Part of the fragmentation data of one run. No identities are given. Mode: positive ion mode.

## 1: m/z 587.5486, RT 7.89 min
strong (>30%): 587.5474
medium (5-30%): 104.9562 519.2581 520.2646
weak (<5%): 172.9539 175.0062 184.8655 186.9713 585.4440 585.5270

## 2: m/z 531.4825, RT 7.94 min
strong (>30%): 531.4817
medium (5-30%): 104.9556 184.8621 186.9704
weak (<5%): 172.9531 176.0388 196.9703 228.9622 371.1578 458.3903

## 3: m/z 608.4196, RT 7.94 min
strong (>30%): 608.4202
medium (5-30%): 104.9543 166.9826 172.9536 186.9693 209.9222 228.9625 310.3034 605.4418 605.5391

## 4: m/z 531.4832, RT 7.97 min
strong (>30%): 531.4833
medium (5-30%): 104.9561 186.9688 196.9681
weak (<5%): 64.9323 132.9569 176.0375 184.8641 458.3924 459.3974

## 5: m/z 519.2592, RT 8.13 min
strong (>30%): 519.2577
medium (5-30%): 104.9553 186.9686
weak (<5%): 172.9536 176.0407 184.8646 437.1919 446.3926 517.3735 517.4711

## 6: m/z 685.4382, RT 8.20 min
strong (>30%): 685.4380

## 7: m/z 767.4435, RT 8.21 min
strong (>30%): 685.4384 686.4403
medium (5-30%): 102.0906 687.4441
weak (<5%): 101.0335 104.9564 268.9861 519.2570 688.4440 703.4414

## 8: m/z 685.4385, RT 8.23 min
strong (>30%): 685.4380

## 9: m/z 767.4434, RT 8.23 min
strong (>30%): 685.4372 686.4403
medium (5-30%): 102.0904 687.4452
weak (<5%): 104.9551 186.9712 688.4520 703.4471

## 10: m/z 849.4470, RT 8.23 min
strong (>30%): 685.4384 686.4430
medium (5-30%): 186.9708 687.4439
weak (<5%): 104.9556 183.0678 688.4492 703.4416

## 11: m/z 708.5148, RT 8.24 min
strong (>30%): 495.2632 551.3287 552.3303 607.3915 663.4554
medium (5-30%): 439.1965 496.2657 608.3927 609.4001 664.4579

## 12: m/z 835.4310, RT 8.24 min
strong (>30%): 685.4384 686.4418
medium (5-30%): 687.4449
weak (<5%): 104.9566 172.9545 173.0516 175.0087 176.0411 176.9850 688.4507

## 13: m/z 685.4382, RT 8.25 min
strong (>30%): 685.4379

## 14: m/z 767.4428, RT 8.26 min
strong (>30%): 685.4376 686.4407
medium (5-30%): 102.0906 687.4425
weak (<5%): 101.0339 104.9560 688.4512 704.4489

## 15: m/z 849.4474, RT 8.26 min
strong (>30%): 685.4374 686.4410
medium (5-30%): 687.4432
weak (<5%): 104.9553 183.0662 186.9714 688.4547 703.4446

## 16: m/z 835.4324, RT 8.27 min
strong (>30%): 685.4374 686.4389
medium (5-30%): 687.4445
weak (<5%): 172.9539 173.0528 175.0076 176.0401 688.4466 703.4541

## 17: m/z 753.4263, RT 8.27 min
strong (>30%): 685.4375 686.4408
medium (5-30%): 88.0723 687.4429
weak (<5%): 688.4547

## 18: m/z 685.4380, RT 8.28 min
strong (>30%): 685.4376

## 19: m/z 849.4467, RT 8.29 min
strong (>30%): 685.4376 686.4427
medium (5-30%): 687.4452
weak (<5%): 104.9554 183.0697 186.9697 688.4462 703.4501 726.4561

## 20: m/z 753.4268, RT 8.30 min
strong (>30%): 685.4370 686.4417
medium (5-30%): 88.0721 687.4459
weak (<5%): 519.2566 688.4591 703.4525

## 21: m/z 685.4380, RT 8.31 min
strong (>30%): 685.4380

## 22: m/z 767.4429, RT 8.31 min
strong (>30%): 685.4378 686.4413
medium (5-30%): 102.0909 687.4438
weak (<5%): 101.0338 104.9559 688.4512 703.4489

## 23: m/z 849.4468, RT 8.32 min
strong (>30%): 685.4385 686.4419
medium (5-30%): 687.4485
weak (<5%): 104.9560 186.9713 688.4440 703.4553

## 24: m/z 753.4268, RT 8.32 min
strong (>30%): 685.4380 686.4412
medium (5-30%): 88.0727 687.4432
weak (<5%): 186.9687 519.2563 688.4462 703.4449

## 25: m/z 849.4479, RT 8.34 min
strong (>30%): 685.4384 686.4415
medium (5-30%): 687.4434
weak (<5%): 104.9553 186.9707 688.4473 703.4527

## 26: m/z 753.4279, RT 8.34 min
strong (>30%): 685.4373 686.4406
medium (5-30%): 88.0724 687.4416
weak (<5%): 688.4463 703.4476

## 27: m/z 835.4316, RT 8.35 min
strong (>30%): 685.4377 686.4410
medium (5-30%): 687.4444
weak (<5%): 104.9565 172.9546 173.0517 175.0077 176.0399 688.4541 703.4423

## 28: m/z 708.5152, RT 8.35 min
strong (>30%): 495.2624 496.2654 551.3279 552.3310 607.3917 608.3975 663.4559 664.4573
medium (5-30%): 439.1988 440.2029

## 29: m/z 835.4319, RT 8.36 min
strong (>30%): 685.4371 686.4410
medium (5-30%): 687.4443
weak (<5%): 172.9532 173.0519 175.0088 176.0399 688.4460

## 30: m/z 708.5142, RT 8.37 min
strong (>30%): 495.2620 496.2657 551.3266 552.3305 607.3900 608.3939 663.4559
medium (5-30%): 439.1974 553.3386 664.4577

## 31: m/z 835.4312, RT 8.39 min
strong (>30%): 685.4380 686.4408
medium (5-30%): 687.4438
weak (<5%): 172.9521 173.0509 175.0080 176.0395 688.4491 703.4478

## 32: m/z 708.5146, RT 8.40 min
strong (>30%): 495.2629 551.3259 552.3311 607.3903 608.3952 663.4548
medium (5-30%): 439.2005 496.2638 609.4005 664.4597

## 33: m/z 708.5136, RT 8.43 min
strong (>30%): 495.2613 496.2641 551.3265 552.3299 607.3893 608.3946 663.4538
medium (5-30%): 439.1984 664.4589 665.4562

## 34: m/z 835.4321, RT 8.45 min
strong (>30%): 685.4373 686.4416
medium (5-30%): 687.4432
weak (<5%): 170.1260 173.0517 175.0073 176.0387 176.9887 688.4473 703.4487

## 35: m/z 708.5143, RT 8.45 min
strong (>30%): 495.2604 496.2643 551.3259 552.3318 607.3920 608.3959 663.4535 664.4567
medium (5-30%): 439.1978 440.2036

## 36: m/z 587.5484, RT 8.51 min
strong (>30%): 587.5486
medium (5-30%): 186.9709 519.2593 520.2705
weak (<5%): 104.9564 172.9509 196.9722 318.9109 584.5142 585.5253

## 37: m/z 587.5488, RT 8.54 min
strong (>30%): 587.5480
medium (5-30%): 519.2629 520.2607 585.5305
weak (<5%): 64.9337 104.9563 186.9704 196.9680 254.9681 533.2740

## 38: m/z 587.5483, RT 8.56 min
strong (>30%): 587.5473
medium (5-30%): 104.9566 519.2568 520.2665 585.5342
weak (<5%): 172.9522 186.9713 196.9706 254.9625 318.9132

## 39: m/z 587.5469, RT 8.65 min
strong (>30%): 587.5464
medium (5-30%): 519.2538 520.2575 585.5316
weak (<5%): 90.9333 104.9559 175.0060 176.0396 176.9855 321.1282

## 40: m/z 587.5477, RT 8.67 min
strong (>30%): 587.5463
medium (5-30%): 104.9555 186.9718 519.2594 585.5335
weak (<5%): 172.9503 176.0376 196.9702 520.2624

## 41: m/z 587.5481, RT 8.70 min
strong (>30%): 587.5474
medium (5-30%): 519.2589 520.2624 585.5312
weak (<5%): 104.9556 166.9784 186.9728 355.1443 521.2599 585.4405

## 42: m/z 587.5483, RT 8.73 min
strong (>30%): 587.5482
medium (5-30%): 519.2581 520.2628 585.5307
weak (<5%): 104.9557 172.9521 185.8657 186.9726 387.6807 585.4527

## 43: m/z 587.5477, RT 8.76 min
strong (>30%): 587.5471
medium (5-30%): 519.2595 520.2596 585.5324
weak (<5%): 104.9569 172.9539 176.0392 186.9701 579.9247 584.4001

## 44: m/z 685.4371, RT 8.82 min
strong (>30%): 685.4368

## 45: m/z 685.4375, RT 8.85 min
strong (>30%): 685.4369

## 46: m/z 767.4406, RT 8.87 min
strong (>30%): 685.4377 686.4404
medium (5-30%): 102.0909 687.4440
weak (<5%): 64.9337 104.9552 196.9700 268.9818 519.2545 765.4261

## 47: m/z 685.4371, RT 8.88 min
strong (>30%): 685.4371

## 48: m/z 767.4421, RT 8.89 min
strong (>30%): 685.4368 686.4399
medium (5-30%): 102.0893 687.4360
weak (<5%): 64.9314 101.0329 123.0069 196.9699 688.4421 765.4104

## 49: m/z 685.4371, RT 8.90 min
strong (>30%): 685.4363

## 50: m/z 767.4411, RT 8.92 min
strong (>30%): 685.4370 686.4393
medium (5-30%): 102.0906 687.4400
weak (<5%): 101.0327 196.9694 237.0927 519.2580 727.4764 765.5323

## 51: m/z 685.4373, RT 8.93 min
strong (>30%): 685.4370

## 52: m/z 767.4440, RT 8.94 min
strong (>30%): 685.4349 686.4407
medium (5-30%): 102.0900 687.4392
weak (<5%): 101.0337 104.9550 186.9688 268.9861 519.2621 688.4620

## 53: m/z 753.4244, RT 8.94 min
strong (>30%): 685.4385 686.4446
medium (5-30%): 88.0729 104.9570 186.9691 519.2639 687.4485
weak (<5%): 176.0406 176.9869 703.4417

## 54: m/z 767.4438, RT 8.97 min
strong (>30%): 685.4395 686.4406
medium (5-30%): 102.0905 687.4455
weak (<5%): 101.0340 104.9541 176.0390 254.9684 268.9800 765.4227

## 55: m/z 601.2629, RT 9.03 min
strong (>30%): 519.2592 520.2595
medium (5-30%): 104.9554 186.9695 196.9713 268.9808
weak (<5%): 184.8611 497.2689 521.2689 599.5101

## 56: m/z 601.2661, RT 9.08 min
strong (>30%): 519.2582
medium (5-30%): 104.9558 186.9722 520.2648
weak (<5%): 176.0400 176.9877 196.9685 254.9715 268.9791 521.2653

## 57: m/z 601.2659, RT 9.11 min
strong (>30%): 519.2581 520.2607
medium (5-30%): 104.9575 186.9707
weak (<5%): 90.9392 107.9315 172.9552 184.8644 268.9838 521.2707

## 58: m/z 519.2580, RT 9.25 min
strong (>30%): 519.2582
medium (5-30%): 104.9556 184.8631
weak (<5%): 64.9336 107.9299 123.0860 185.8634 186.9697 226.8566 228.9617

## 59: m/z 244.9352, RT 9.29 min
strong (>30%): 124.0535
medium (5-30%): 80.9064 82.9031 104.9549 107.0238 148.0577 165.0859 184.8643
weak (<5%): 83.0203 125.0545

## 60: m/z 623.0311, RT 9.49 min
strong (>30%): 477.9845 540.0029 558.0142 623.0316
medium (5-30%): 228.9627 331.9422 393.9625 413.9685 455.9809 475.9900

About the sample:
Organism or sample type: Paenibacillus
Acquired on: impact HD
Preparation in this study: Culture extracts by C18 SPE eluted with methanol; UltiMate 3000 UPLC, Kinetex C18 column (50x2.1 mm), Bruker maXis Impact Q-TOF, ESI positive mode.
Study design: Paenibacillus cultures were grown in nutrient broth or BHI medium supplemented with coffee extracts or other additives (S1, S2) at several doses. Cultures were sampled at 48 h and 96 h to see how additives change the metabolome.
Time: 96 h
Medium: BHI
Material: bacterial culture extract
Project: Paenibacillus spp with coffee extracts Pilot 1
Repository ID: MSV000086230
